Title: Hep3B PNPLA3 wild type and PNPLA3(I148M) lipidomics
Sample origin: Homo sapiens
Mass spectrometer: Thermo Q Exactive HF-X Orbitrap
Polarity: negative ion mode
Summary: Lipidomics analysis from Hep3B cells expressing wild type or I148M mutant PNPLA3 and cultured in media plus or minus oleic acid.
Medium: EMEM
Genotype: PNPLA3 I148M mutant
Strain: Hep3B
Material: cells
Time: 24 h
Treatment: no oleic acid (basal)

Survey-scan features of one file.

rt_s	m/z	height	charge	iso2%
1074	762.623	1.6e7	1	14
1074	684.607	2.4e6	1	34
1074	648.630	1.6e6	1	12
1074	678.641	1.5e6	1	18
1074	711.626	1.3e6	1	18
1074	808.613	1.2e6	1	22
1075	884.720	1.8e6	1	19
1077	873.708	4.7e5	1	-
1084	828.650	2.0e6	1	15
1085	720.652	4.6e5	1	-
1091	696.652	4.8e5	1	11
1092	1369.917	1.0e6	1	37
1099	1395.933	1.3e6	1	39
1099	708.652	1.1e6	1	16
1099	776.639	6.2e5	1	15
1104	887.723	5.5e5	-	-
1105	1421.949	9.6e5	1	42
1116	680.657	6.8e5	1	9
1118	1371.933	1.1e6	1	39
1120	722.667	3.3e6	1	13
1120	790.655	1.3e6	1	16
1123	1397.948	2.8e6	1	40
1123	1419.931	4.9e5	1	-
1125	1447.962	4.0e5	1	-
1128	1423.964	2.6e6	1	40
1128	1445.946	4.6e5	1	-
1135	1449.980	1.1e6	1	45
1145	1373.948	4.2e5	1	39
1146	1399.964	1.9e6	1	36
1149	1447.962	6.1e5	1	-
1150	1425.980	3.3e6	1	41
1150	527.467	4.4e5	-	-
1155	1451.995	1.8e6	1	44
1171	1401.979	6.4e5	1	44
1173	1427.995	1.1e6	1	40
1177	1454.010	9.0e5	1	42
1178	228.906	7.2e5	-	-
1182	271.016	8.3e5	1	-
1183	310.931	4.1e5	1	-
1184	226.978	1.5e6	1	-
1188	329.033	4.4e5	-	-
1195	1403.995	5.6e5	1	-
1199	384.935	3.3e6	1	2
1208	520.910	2.0e6	1	3
1208	368.962	5.6e5	-	-
1213	901.751	6.6e5	1	21
1215	875.735	1.0e6	1	17
1215	849.719	4.5e5	1	15
1218	242.943	6.9e5	-	-
1219	264.934	7.2e5	-	-
1224	452.923	4.3e5	-	-
1229	248.960	3.8e7	1	-
1230	384.935	3.5e6	-	-
1233	520.910	2.6e6	1	-
1233	368.962	6.1e5	-	-
1242	929.782	8.8e5	1	24
1244	903.766	2.7e6	1	20
1245	877.751	1.7e6	1	21
1249	264.934	6.8e5	-	-
1251	248.960	3.9e7	1	1
1251	232.986	4.8e5	-	-
1259	384.935	3.7e6	-	-
1259	368.961	5.8e5	1	-
1260	520.910	3.0e6	1	2
1261	452.923	4.4e5	-	-
1265	329.033	4.2e5	-	-
1270	931.798	7.0e5	1	22
1273	905.782	7.1e5	1	19
1299	384.935	3.8e6	1	2
1299	520.910	3.1e6	1	2
1299	368.962	6.0e5	1	-
1307	316.948	1.1e6	-	-
1318	248.960	2.8e7	1	1
1318	384.935	3.5e6	1	-
1318	520.910	2.8e6	1	-
1318	226.978	8.5e5	-	-
1318	368.962	6.1e5	-	-
1318	232.986	4.2e5	-	-
1318	271.016	5.2e5	-	-
1325	329.033	4.2e5	-	-
1332	813.598	5.0e5	1	-
1339	228.906	6.4e5	-	-
1343	452.923	4.8e5	-	-
1390	797.603	5.6e5	1	-
1390	814.601	4.2e5	-	-
1401	745.611	2.1e6	-	-
1401	481.463	4.7e5	1	7
1424	212.911	5.8e5	-	-
1442	527.467	5.0e5	1	-
1442	555.499	4.1e5	-	-
1443	729.616	1.9e6	1	14
1443	746.614	1.1e6	-	-
1473	813.598	9.6e5	-	-
1482	797.603	6.6e5	-	-
1495	725.642	5.8e5	-	-
1497	814.601	5.1e5	-	-
1498	859.588	4.6e5	1	-
1499	231.931	8.6e5	-	-
1502	316.948	2.4e6	1	2
1502	452.923	8.2e5	1	3
1502	588.898	5.0e5	1	-
1503	294.953	6.8e5	1	12
1503	310.931	6.4e5	1	-
1503	362.941	5.7e5	1	12
1503	378.918	5.4e5	1	-
1503	332.922	4.3e5	-	-
1504	242.943	1.1e6	1	-
1504	226.966	1.0e6	1	15
1504	202.928	5.0e5	-	-
1508	235.926	8.3e5	-	-
1508	222.878	4.0e5	-	-
1511	304.914	6.6e5	1	-
1512	210.884	4.6e5	1	72
1686	231.931	4.3e5	-	-
